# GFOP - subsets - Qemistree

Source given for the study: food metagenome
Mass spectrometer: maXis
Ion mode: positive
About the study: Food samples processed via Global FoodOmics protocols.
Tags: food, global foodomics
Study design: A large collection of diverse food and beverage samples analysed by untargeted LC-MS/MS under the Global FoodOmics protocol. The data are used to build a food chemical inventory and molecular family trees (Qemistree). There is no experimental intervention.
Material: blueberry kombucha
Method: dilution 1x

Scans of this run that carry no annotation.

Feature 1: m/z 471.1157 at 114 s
M/Z: 163.0381,377.0865,429.0720,195.0865,273.0285,164.0427,411.0573,135.0425,145.0253,213.0038
RelativeIntensity: 100,18,18,16,12,11,10,7,6,5

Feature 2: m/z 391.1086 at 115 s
M/Z: 195.0869,163.0383,389.1793,138.0660,196.0879,273.0263,237.0047,135.0439,249.0296,365.0779
RelativeIntensity: 100,31,22,13,11,9,9,8,5,5

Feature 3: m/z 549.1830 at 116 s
M/Z: 195.0868,163.0379,196.0897,138.0658,164.0417
RelativeIntensity: 100,27,10,3,2

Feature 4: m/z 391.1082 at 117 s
M/Z: 195.0871,163.0389,389.1753,138.0656,196.0907,287.0681,273.0311,135.0435,110.0718,142.9987
RelativeIntensity: 100,19,16,15,8,7,6,5,5,4

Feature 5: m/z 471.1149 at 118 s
M/Z: 163.0381,429.0692,411.0610,377.0811,195.0870,145.0283,273.0273,164.0407,135.0414,447.0775
RelativeIntensity: 100,17,16,13,13,11,10,7,6,6

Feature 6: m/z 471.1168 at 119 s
M/Z: 163.0385,429.0693,411.0604,145.0281,273.0276,195.0861,255.0181,164.0421,377.0818,135.0426
RelativeIntensity: 100,16,13,11,11,10,10,9,9,9

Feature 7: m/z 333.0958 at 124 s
M/Z: 149.0576,163.0404,105.0333,139.0372,195.0856,166.0456,269.0324,150.0645,135.0445,231.0194
RelativeIntensity: 100,18,14,13,12,8,8,8,7,6

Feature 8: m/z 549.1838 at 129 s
M/Z: 195.0867,163.0380,196.0894,164.0414,138.0650
RelativeIntensity: 100,27,10,3,3

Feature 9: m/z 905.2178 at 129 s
M/Z: 163.0382,374.0755,551.1245,551.6223,747.1447,585.1126,552.1265,375.0788,748.1475,429.0711
RelativeIntensity: 100,88,68,27,25,22,16,15,11,8

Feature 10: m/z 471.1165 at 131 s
M/Z: 163.0384,411.0613,164.0419,429.0667,273.0271,195.0864,135.0429,145.0262,405.0696,255.0122
RelativeIntensity: 100,16,11,11,10,9,8,6,6,5

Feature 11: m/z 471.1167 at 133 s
M/Z: 163.0379,164.0429,429.0692,411.0594,135.0430,273.0258,145.0277,255.0156,447.0864,195.0856
RelativeIntensity: 100,16,15,14,11,10,9,6,5,5

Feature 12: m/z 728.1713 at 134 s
M/Z: 377.0838,163.0380,378.0877,355.1023,374.0751,164.0413,585.1113,215.0509,359.0730,429.0723
RelativeIntensity: 100,35,13,5,4,4,3,3,2,2

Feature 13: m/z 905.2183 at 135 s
M/Z: 163.0383,374.0760,551.1248,551.6240,747.1442,585.1137,552.1234,375.0762,748.1536,164.0415
RelativeIntensity: 100,91,62,41,27,20,12,10,10,9

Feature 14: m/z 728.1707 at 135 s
M/Z: 377.0837,163.0381,378.0872,374.0761,355.1021,585.1151,164.0415,215.0513,359.0744,429.0707
RelativeIntensity: 100,36,12,5,5,4,3,2,2,2

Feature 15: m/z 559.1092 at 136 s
M/Z: 377.0845,163.0383,378.0867,409.0207,203.0521,164.0387,379.0883,195.0863,135.0444,185.0168
RelativeIntensity: 100,73,21,12,11,7,6,5,5,4

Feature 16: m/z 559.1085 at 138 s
M/Z: 377.0840,163.0379,378.0961,195.0873,203.0483,164.0413,409.0244,379.0843,185.0191,221.0336
RelativeIntensity: 100,82,19,15,9,8,8,6,6,5

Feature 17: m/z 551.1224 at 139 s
M/Z: 195.0866,163.0379,196.0906,164.0418,429.0691,411.0617,138.0661,145.0278,135.0393,249.0274
RelativeIntensity: 100,45,11,4,3,3,2,1,1,1

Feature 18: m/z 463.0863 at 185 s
M/Z: 301.0703,331.0806,139.0357,302.0734,332.0865,303.0505,169.0480,137.0215,140.0392,286.0445
RelativeIntensity: 100,90,42,29,22,19,16,10,9,8

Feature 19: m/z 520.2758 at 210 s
M/Z: 517.2260,280.1279,518.2297,421.2074,308.1218,449.2386,405.2204,139.0377,379.1979,364.1484
RelativeIntensity: 100,54,38,14,13,10,9,9,9,9

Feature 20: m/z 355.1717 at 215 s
M/Z: 355.1728,163.0386,145.0279,120.0809,164.0448,195.0654,135.0435
RelativeIntensity: 100,49,7,6,5,4,4

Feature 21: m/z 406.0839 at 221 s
M/Z: 303.0496,219.0171,304.0522,237.0252,395.0282,377.0119,153.0173,201.0068,167.0669,305.0502
RelativeIntensity: 100,20,18,16,10,9,8,7,6,6

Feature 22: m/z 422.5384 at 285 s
M/Z: 149.0133,131.0018,307.4908,167.0223,308.4860
RelativeIntensity: 100,94,45,38,26

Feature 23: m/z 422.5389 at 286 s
M/Z: 149.0103,131.0010,167.0239,308.4892,297.4908,276.4783
RelativeIntensity: 100,77,30,27,19,18

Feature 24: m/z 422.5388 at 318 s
M/Z: 131.0017,149.0114,297.4851,276.4862,328.4953,308.9900
RelativeIntensity: 100,92,28,27,25,22

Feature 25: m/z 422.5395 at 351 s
M/Z: 149.0120,131.0000,327.4952,376.5175,180.9922,307.4889,297.4900
RelativeIntensity: 100,54,25,23,14,14,14

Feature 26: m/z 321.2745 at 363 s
M/Z: 209.1507,321.2768,210.1508,139.0747,127.0732
RelativeIntensity: 100,21,17,9,5

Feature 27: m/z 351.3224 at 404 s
M/Z: 127.0714,351.3223,239.1971,149.0083,130.9995,223.0435,189.0050
RelativeIntensity: 100,28,25,8,5,5,4

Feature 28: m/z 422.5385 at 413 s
M/Z: 149.0115,130.9992,167.0216,100.9918,98.9759,148.9910,413.9740
RelativeIntensity: 100,82,60,46,35,35,31

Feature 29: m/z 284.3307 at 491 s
M/Z: 284.3322,242.2454,131.0016
RelativeIntensity: 100,14,4

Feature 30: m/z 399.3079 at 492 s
M/Z: 399.3078,175.0155,231.0770
RelativeIntensity: 100,15,11
